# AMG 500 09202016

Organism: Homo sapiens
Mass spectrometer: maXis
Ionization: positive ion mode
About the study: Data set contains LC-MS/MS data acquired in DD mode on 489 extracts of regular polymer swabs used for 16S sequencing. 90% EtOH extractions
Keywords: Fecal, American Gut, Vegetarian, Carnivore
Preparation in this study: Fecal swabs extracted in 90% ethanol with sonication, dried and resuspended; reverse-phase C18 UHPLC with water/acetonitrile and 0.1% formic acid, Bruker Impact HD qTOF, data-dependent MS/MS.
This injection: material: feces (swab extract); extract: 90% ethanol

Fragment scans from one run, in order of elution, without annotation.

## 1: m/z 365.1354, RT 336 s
# mz,Abundance
127.109,12
142.955,8
145.084,8
159.106,12
181.107,11
201.961,9
223.131,6
234.982,8
238.039,4
252.137,9
255.112,14
261.170,14
268.231,10
303.227,9
306.277,8
313.105,12
345.218,12
363.181,8
363.323,8
365.134,100

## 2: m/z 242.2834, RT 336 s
# mz,Abundance
85.100,8
99.117,13
223.205,3
242.285,100

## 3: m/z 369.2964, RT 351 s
# mz,Abundance
97.062,6
100.073,4
101.057,8
114.091,7
133.103,6
135.078,8
137.131,6
147.063,7
171.101,9
183.067,7
195.166,5
202.160,6
205.094,7
211.105,6
250.106,6
303.324,12
304.291,7
314.256,8
320.296,8
323.002,5
367.322,7
369.297,100

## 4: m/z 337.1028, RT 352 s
# mz,Abundance
95.083,2
110.095,2
125.135,2
135.075,2
148.109,2
150.091,10
152.105,2
163.151,2
191.162,2
192.130,2
194.081,6
195.089,13
196.089,2
202.897,2
221.219,2
224.126,100
224.282,2
225.128,14
226.131,3
319.287,2
335.202,3
337.103,79

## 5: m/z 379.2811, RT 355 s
# mz,Abundance
105.068,10
120.078,10
150.133,6
158.081,10
158.995,8
167.009,12
184.071,4
203.180,11
245.156,13
271.264,8
306.281,7
363.190,6
363.336,6
371.207,10
376.211,7
377.261,8
377.298,6
379.281,100

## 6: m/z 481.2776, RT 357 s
# mz,Abundance
105.039,1
127.037,1
138.094,2
140.130,2
145.101,3
151.120,2
181.127,1
189.120,1
218.221,2
236.124,4
253.129,2
258.240,2
284.272,2
345.289,1
346.799,2
347.099,2
379.210,2
423.185,4
478.363,1
479.265,44
479.331,3
481.277,100

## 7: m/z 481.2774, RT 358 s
# mz,Abundance
107.074,3
137.129,3
148.111,5
149.139,5
167.086,4
176.073,4
181.126,7
182.109,3
236.084,4
236.125,7
254.137,7
287.238,4
409.959,3
414.145,3
423.196,4
425.224,3
464.296,4
479.178,3
479.262,100
479.336,5
479.432,6
481.275,46

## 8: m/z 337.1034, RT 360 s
# mz,Abundance
81.065,5
83.081,5
109.065,5
109.099,4
112.085,4
117.956,4
137.133,3
163.136,4
165.102,6
196.131,6
200.034,3
207.138,4
209.193,5
224.128,9
288.686,4
301.289,2
318.210,3
319.225,4
319.304,4
327.251,2
335.142,4
337.104,100

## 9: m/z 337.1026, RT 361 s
# mz,Abundance
98.105,4
109.095,3
126.088,3
131.082,2
156.137,3
180.058,3
189.166,3
193.156,2
221.186,3
224.124,2
249.219,3
253.221,2
254.142,3
274.717,3
282.279,3
290.208,3
301.283,5
302.296,2
320.149,2
321.281,2
335.257,3
337.104,100

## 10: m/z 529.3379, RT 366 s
# mz,Abundance
119.086,16
123.041,20
151.074,20
169.051,21
177.053,54
177.113,13
179.072,16
195.064,14
207.067,23
223.058,100
224.058,21
241.066,18
251.053,86
269.065,64
279.120,14
307.115,24
325.125,73
353.199,13
381.188,29
508.400,17
526.379,55
527.388,20

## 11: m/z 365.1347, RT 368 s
# mz,Abundance
102.092,7
121.109,7
125.067,5
134.990,5
149.101,5
158.100,6
161.084,4
199.159,3
215.256,4
247.237,5
267.165,3
292.074,5
311.108,5
320.140,3
329.160,5
336.283,4
337.201,3
347.297,4
363.247,4
363.283,29
363.348,3
365.136,100

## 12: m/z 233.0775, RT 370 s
# mz,Abundance
216.110,100
